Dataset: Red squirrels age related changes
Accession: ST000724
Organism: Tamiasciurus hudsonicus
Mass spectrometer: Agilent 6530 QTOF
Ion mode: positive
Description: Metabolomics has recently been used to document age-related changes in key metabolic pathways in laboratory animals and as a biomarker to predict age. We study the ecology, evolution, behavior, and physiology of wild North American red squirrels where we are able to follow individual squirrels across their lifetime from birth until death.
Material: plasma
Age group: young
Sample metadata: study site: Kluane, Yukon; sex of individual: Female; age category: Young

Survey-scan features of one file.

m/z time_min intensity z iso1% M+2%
908.760 23.83 2.2e3 1 79 -
776.578 23.84 8.6e3 1 54 19
926.771 23.84 2.5e3 - - -
100.961 23.84 2.5e3 - - -
873.707 23.84 2.4e3 - - -
928.754 23.84 2.4e3 - - -
820.572 23.84 2.3e3 1 67 -
128.956 23.84 2.3e3 - - -
304.939 23.84 2.2e3 - - -
955.773 23.85 1.1e4 1 70 31
921.743 23.85 3.4e3 - - -
883.760 23.85 2.7e3 - - -
903.742 23.86 1.2e4 1 49 -
431.354 23.86 1.1e4 1 32 -
864.574 23.86 8.8e3 1 59 33
931.772 23.86 8.2e3 1 65 29
666.620 23.86 5.3e3 1 59 -
788.598 23.86 4.3e3 1 54 -
925.745 23.86 3.5e3 - - -
810.587 23.86 3.3e3 1 64 -
146.958 23.86 2.7e3 - - -
893.735 23.86 2.2e3 - - -
477.410 23.86 2.2e3 - - -
128.984 23.86 2.1e3 - - -
845.613 23.86 2.1e3 - - -
711.542 23.86 8.2e3 1 44 20
685.589 23.86 5.7e3 1 55 -
504.441 23.86 5.0e3 - - -
364.257 23.86 4.9e3 2 43 -
848.592 23.86 4.1e3 - - -
923.757 23.86 4.0e3 - - -
810.594 23.86 4.0e3 1 53 -
929.757 23.86 3.9e3 - - -
481.371 23.87 6.2e3 1 32 28
657.507 23.87 4.2e3 1 49 -
918.725 23.87 3.9e3 - - -
719.570 23.87 2.8e3 1 47 -
449.369 23.87 2.6e3 - - -
699.587 23.87 2.6e3 1 57 -
959.965 23.87 2.3e3 - - -
447.359 23.87 2.2e3 - - -
459.387 23.87 2.1e3 - - -
899.713 23.88 9.5e3 - - -
900.743 23.88 6.4e3 - - -
92.967 23.88 3.3e3 - - -
681.457 23.88 2.1e3 1 47 -
916.731 23.89 2.4e3 - - -
578.451 23.91 1.1e4 1 38 -
784.583 23.91 3.4e3 - - -
819.594 23.91 2.2e3 1 71 -
827.600 23.92 9.4e3 1 54 24
585.360 23.92 8.2e3 1 39 22
74.097 23.92 5.7e3 - - -
323.678 23.92 4.4e3 2 39 -
601.518 23.92 3.9e3 1 46 32
760.582 23.92 3.1e3 1 54 -
642.327 23.92 2.8e3 - - -
335.193 23.92 2.6e3 2 58 -
759.567 23.92 2.3e3 - - -
812.599 23.92 2.2e3 - - -
631.353 23.92 1.0e4 1 39 -
566.876 23.92 9.5e3 - - -
322.679 23.92 8.8e3 2 41 -
839.572 23.92 7.3e3 2 103 -
848.570 23.92 6.4e3 1 80 -
637.370 23.92 6.3e3 1 38 -
434.142 23.92 4.7e3 1 34 -
849.059 23.92 4.4e3 2 117 -
688.333 23.92 3.7e3 1 60 -
754.541 23.92 3.6e3 1 52 -
782.564 23.92 3.6e3 1 49 -
846.614 23.92 3.5e3 1 68 -
647.332 23.92 3.5e3 - - -
576.862 23.92 2.6e3 - - -
379.216 23.92 2.4e3 - - -
313.691 23.93 9.4e3 2 39 -
831.576 23.93 8.2e3 2 96 -
627.340 23.93 7.0e3 1 44 48
814.596 23.93 2.7e3 - - -
574.367 23.93 2.5e3 - - -
674.351 23.93 2.3e3 1 67 -
823.575 23.94 8.3e3 2 92 -
825.074 23.94 5.0e3 1 60 -
567.870 23.94 4.2e3 - - -
537.415 23.94 2.8e3 - - -
568.866 23.94 2.2e3 - - -
815.586 23.95 6.8e3 2 81 -
672.340 23.95 5.7e3 1 61 -
615.363 23.96 1.1e4 1 37 13
314.684 23.96 9.6e3 2 36 -
983.735 23.96 8.3e3 - - -
984.752 23.96 8.3e3 - - -
626.330 23.96 6.7e3 - - -
550.882 23.96 6.7e3 2 45 -
611.352 23.96 4.3e3 1 44 53
305.697 23.96 4.2e3 - - -
621.371 23.96 4.1e3 - - -
562.451 23.96 4.0e3 1 52 -
623.319 23.96 3.0e3 1 51 73
590.479 23.97 5.2e3 1 40 -
315.681 23.97 3.5e3 - - -
386.124 23.97 3.1e3 - - -
612.351 23.97 2.5e3 - - -
605.335 23.97 2.4e3 - - -
715.573 23.98 2.1e3 - - -
142.990 24.01 8.8e3 - - -
143.030 24.01 4.7e3 - - -
128.957 24.01 2.5e3 - - -
138.972 24.02 5.2e3 - - -
98.962 24.02 5.0e3 - - -
195.944 24.02 2.2e3 - - -
173.962 24.02 1.1e4 - - -
780.553 24.02 6.9e3 1 57 -
921.747 24.02 3.7e3 - - -
305.018 24.02 2.8e3 - - -
849.688 24.02 2.7e3 - - -
128.983 24.02 2.4e3 - - -
147.953 24.03 4.7e3 - - -
896.766 24.03 3.1e3 - - -
167.065 24.03 2.8e3 - - -
884.533 24.03 2.5e3 - - -
686.591 24.03 2.4e3 - - -
201.009 24.03 2.3e3 - - -
318.952 24.03 2.1e3 - - -
666.619 24.04 4.9e3 1 52 -
853.723 24.04 4.5e3 1 60 -
135.927 24.04 3.8e3 - - -
875.768 24.04 3.1e3 - - -
146.956 24.04 2.4e3 - - -
272.947 24.04 2.4e3 - - -
955.773 24.05 9.6e3 1 67 29
699.591 24.05 4.5e3 1 45 -
420.775 24.05 4.4e3 2 66 -
874.778 24.05 4.2e3 - - -
122.977 24.05 3.9e3 - - -
927.751 24.05 3.2e3 - - -
585.376 24.05 3.0e3 - - -
926.755 24.05 2.6e3 - - -
182.970 24.06 9.3e3 - - -
176.953 24.06 6.1e3 - - -
897.748 24.06 3.4e3 1 70 -
924.779 24.06 2.9e3 - - -
170.984 24.06 2.6e3 - - -
713.564 24.06 2.3e3 - - -
659.529 24.06 2.2e3 - - -
397.757 24.08 4.7e3 2 49 -
836.515 24.08 2.2e3 1 79 -
882.527 24.08 2.2e3 - - -
380.252 24.09 7.3e3 2 44 -
787.542 24.09 5.4e3 - - -
800.537 24.09 3.6e3 - - -
777.540 24.09 2.8e3 - - -
731.537 24.09 2.6e3 2 76 -
796.519 24.09 2.2e3 - - -
809.582 24.09 2.1e3 - - -
400.766 24.10 9.4e3 2 49 -
799.515 24.10 7.5e3 - - -
783.525 24.10 7.3e3 1 64 51
793.545 24.10 5.7e3 1 60 -
722.547 24.10 5.5e3 2 92 -
776.576 24.10 4.2e3 - - -
381.252 24.10 4.2e3 2 36 -
788.530 24.10 3.8e3 - - -
805.519 24.10 3.7e3 - - -
379.254 24.10 3.5e3 2 44 -
399.765 24.10 3.3e3 - - -
795.500 24.10 2.8e3 - - -
751.536 24.10 2.3e3 2 83 -
845.507 24.10 2.2e3 - - -
797.492 24.10 2.1e3 - - -
846.558 24.11 7.4e3 1 57 -
401.765 24.11 4.7e3 2 44 -
128.974 24.11 2.2e3 - - -
631.576 24.12 6.2e3 1 47 -
852.548 24.12 2.8e3 - - -
623.451 24.12 4.8e3 - - -
493.385 24.12 2.4e3 - - -
97.968 24.13 3.1e3 - - -
874.776 24.14 3.9e3 - - -
922.762 24.14 3.3e3 - - -
167.067 24.14 2.9e3 - - -
655.492 24.15 6.7e3 1 44 -
790.541 24.15 3.8e3 - - -
144.972 24.15 3.0e3 - - -
272.946 24.15 2.4e3 - - -
875.760 24.15 2.4e3 - - -
768.552 24.16 7.6e3 1 55 20
513.361 24.16 7.4e3 1 36 -
985.764 24.16 5.4e3 1 40 -
567.394 24.16 4.8e3 1 32 -
895.743 24.16 2.9e3 - - -
437.362 24.16 2.6e3 - - -
201.010 24.16 2.6e3 - - -
541.389 24.16 2.5e3 - - -
893.735 24.16 2.2e3 - - -
928.771 24.16 2.1e3 - - -
583.402 24.17 1.0e4 1 38 -
422.762 24.17 6.8e3 2 54 -
896.761 24.17 3.3e3 - - -
391.756 24.19 5.7e3 2 60 -
577.254 24.19 2.6e3 - - -
825.556 24.19 2.5e3 - - -
791.543 24.21 3.0e3 2 73 -
836.511 24.21 2.2e3 1 66 -
862.512 24.22 1.2e4 1 55 53
502.331 24.22 7.8e3 1 30 -
419.750 24.22 5.7e3 2 51 -
337.169 24.22 4.6e3 - - -
418.750 24.22 3.3e3 - - -
811.032 24.22 2.6e3 1 77 -
856.516 24.22 2.6e3 - - -
872.541 24.22 8.4e3 1 52 -
884.506 24.22 5.7e3 1 59 69
848.579 24.22 4.8e3 - - -
801.547 24.22 4.7e3 2 97 -
866.526 24.22 4.5e3 1 68 -
923.499 24.22 4.1e3 1 73 45
874.495 24.22 3.9e3 1 59 -
810.547 24.22 3.6e3 1 82 -
285.133 24.22 3.3e3 - - -
144.969 24.22 3.2e3 - - -
876.470 24.22 2.9e3 - - -
601.287 24.22 2.4e3 - - -
420.751 24.23 2.9e3 - - -
740.529 24.23 2.4e3 1 58 -
751.573 24.24 9.9e3 1 46 18
551.376 24.24 8.9e3 1 29 -
384.274 24.24 3.5e3 2 48 -
129.978 24.24 3.5e3 - - -
391.355 24.25 6.3e3 1 30 -
169.984 24.27 9.0e3 - - -
159.982 24.27 8.4e3 1 20 -
932.775 24.27 5.1e3 - - -
367.337 24.27 2.7e3 - - -
139.983 24.27 3.8e3 - - -
492.455 24.27 2.2e3 - - -
441.349 24.28 1.3e4 1 29 -
167.010 24.28 7.1e3 - - -
464.419 24.28 5.7e3 1 38 -
133.930 24.28 5.4e3 - - -
126.986 24.28 5.1e3 - - -
685.590 24.28 5.0e3 1 62 -
419.365 24.28 4.4e3 1 35 -
64.016 24.28 3.5e3 - - -
187.983 24.28 3.3e3 - - -
923.767 24.28 2.8e3 - - -
883.764 24.28 2.6e3 1 62 -
854.726 24.28 2.3e3 - - -
463.413 24.29 8.1e3 - - -
878.731 24.29 7.7e3 - - -
185.108 24.29 3.6e3 - - -
754.537 24.30 1.2e4 1 53 -
673.582 24.30 8.0e3 - - -
385.755 24.30 4.7e3 2 48 -
305.019 24.30 3.1e3 - - -
786.595 24.30 2.8e3 1 65 -
892.739 24.30 2.6e3 - - -
933.774 24.30 2.3e3 - - -
210.009 24.30 2.2e3 - - -
453.339 24.30 2.2e3 - - -
909.754 24.31 3.0e3 - - -
928.773 24.31 2.6e3 - - -
304.943 24.31 2.6e3 - - -
766.546 24.31 2.1e3 - - -
158.999 24.32 2.7e3 - - -
892.729 24.32 2.6e3 - - -
785.572 24.32 2.4e3 - - -
601.356 24.32 2.2e3 - - -
727.575 24.32 1.0e4 1 51 -
770.571 24.32 8.1e3 1 52 -
372.274 24.32 4.8e3 2 41 -
144.971 24.32 3.2e3 - - -
893.736 24.32 2.7e3 - - -
793.559 24.32 2.4e3 - - -
915.720 24.32 2.2e3 1 75 -
318.951 24.32 2.1e3 - - -
100.962 24.32 2.1e3 - - -
205.988 24.33 4.8e3 - - -
155.003 24.33 4.3e3 - - -
930.764 24.33 3.8e3 - - -
827.602 24.33 3.5e3 - - -
917.723 24.34 9.8e3 - - -
116.986 24.34 8.7e3 - - -
657.510 24.34 3.2e3 1 55 -
933.768 24.34 2.4e3 - - -
894.753 24.35 5.9e3 1 66 -
422.763 24.35 5.5e3 2 53 -
927.747 24.35 4.1e3 - - -
922.773 24.35 3.9e3 - - -
115.959 24.35 2.2e3 - - -
931.771 24.36 8.1e3 - - -
687.570 24.36 2.2e3 - - -
174.958 24.37 1.0e4 - - -
739.572 24.37 6.6e3 1 47 -
925.733 24.37 5.5e3 - - -
918.726 24.37 5.4e3 1 52 -
891.731 24.37 3.7e3 - - -
926.749 24.37 3.7e3 - - -
290.930 24.37 3.3e3 - - -
884.533 24.37 2.5e3 - - -
155.128 24.37 2.3e3 - - -
772.579 24.37 2.1e3 - - -
929.761 24.37 5.7e3 - - -
923.765 24.37 2.6e3 - - -
378.272 24.38 2.7e3 2 65 -
461.396 24.39 2.1e3 - - -
808.581 24.40 1.0e4 1 46 -
830.565 24.40 6.7e3 - - -
577.284 24.40 2.9e3 - - -
856.511 24.40 2.7e3 1 85 71
872.537 24.41 8.3e3 1 54 -
884.501 24.41 6.4e3 1 59 48
923.498 24.41 4.1e3 1 84 -
874.493 24.41 3.9e3 - - -
876.477 24.41 2.8e3 - - -
801.544 24.42 8.5e3 2 91 -
419.750 24.42 6.0e3 - - -
361.168 24.42 5.7e3 1 25 49
866.524 24.42 5.6e3 1 59 -
418.749 24.42 4.5e3 - - -
811.032 24.42 3.9e3 2 145 -
820.533 24.42 2.6e3 - - -
835.535 24.42 2.3e3 1 60 -
432.260 24.42 2.3e3 2 75 -
823.542 24.42 3.1e3 2 78 -
740.532 24.42 2.5e3 - - -
593.269 24.42 2.4e3 - - -
798.532 24.43 6.7e3 2 97 -
720.557 24.43 4.3e3 1 45 -
797.537 24.43 2.8e3 2 82 -
742.540 24.43 2.4e3 1 53 -
833.548 24.43 2.3e3 - - -
791.046 24.44 2.9e3 2 73 -
796.532 24.44 2.1e3 - - -
420.259 24.45 7.2e3 - - -
400.265 24.46 2.9e3 1 43 -
407.749 24.47 1.2e4 2 50 -
406.748 24.47 8.4e3 - - -
786.028 24.47 4.7e3 - - -
651.916 24.47 3.6e3 1 42 -
801.038 24.47 2.7e3 - - -
408.748 24.47 5.8e3 2 51 -
770.057 24.47 3.9e3 1 39 -
651.910 24.47 3.4e3 2 94 -
479.333 24.48 7.6e3 - - -
716.526 24.48 3.2e3 - - -
475.382 24.48 2.7e3 - - -
400.761 24.48 2.5e3 - - -
497.364 24.49 4.7e3 1 31 -
407.250 24.49 4.2e3 - - -
778.876 24.49 3.3e3 3 103 -
390.773 24.49 2.7e3 2 64 -
319.194 24.50 2.6e3 - - -
820.526 24.50 2.1e3 2 89 -
842.524 24.51 8.3e3 1 55 24
860.499 24.51 7.7e3 1 49 -
812.037 24.51 4.9e3 2 62 -
381.353 24.51 3.1e3 1 38 -
796.543 24.51 2.9e3 - - -
807.545 24.51 2.8e3 - - -
863.504 24.51 2.3e3 - - -
592.266 24.52 6.8e3 1 32 -
899.500 24.52 5.3e3 1 81 41
852.475 24.52 3.2e3 - - -
577.285 24.52 2.9e3 1 45 -
854.538 24.52 2.2e3 1 63 -
848.538 24.52 9.3e3 1 55 -
850.499 24.52 4.0e3 - - -
838.513 24.53 1.2e4 1 53 50
841.516 24.53 3.4e3 - - -
581.420 24.53 3.3e3 1 42 -
807.037 24.53 2.8e3 - - -
290.925 24.53 2.4e3 - - -
899.708 24.54 1.2e4 1 62 -
695.575 24.54 9.8e3 1 55 -
905.756 24.54 7.4e3 1 65 32
811.565 24.54 4.8e3 - - -
802.551 24.54 4.5e3 2 89 -
879.739 24.54 3.8e3 1 76 -
139.982 24.54 2.8e3 - - -
553.391 24.54 2.2e3 - - -
64.016 24.54 2.1e3 - - -
806.059 24.55 5.5e3 - - -
898.548 24.55 3.4e3 - - -
910.508 24.55 3.0e3 1 60 57
836.541 24.55 2.5e3 2 71 -
931.762 24.55 2.3e3 1 64 -
569.384 24.55 2.2e3 - - -
888.518 24.56 6.1e3 1 50 50
766.541 24.56 3.6e3 1 55 -
753.551 24.56 3.5e3 1 59 -
833.552 24.56 3.2e3 1 50 -
424.769 24.56 2.6e3 - - -
892.530 24.56 2.6e3 - - -
392.762 24.57 3.5e3 - - -
800.547 24.57 2.5e3 2 67 -
790.559 24.57 6.6e3 1 53 -
793.557 24.57 6.1e3 2 94 -
819.065 24.57 4.8e3 - - -
824.547 24.57 3.5e3 2 108 -
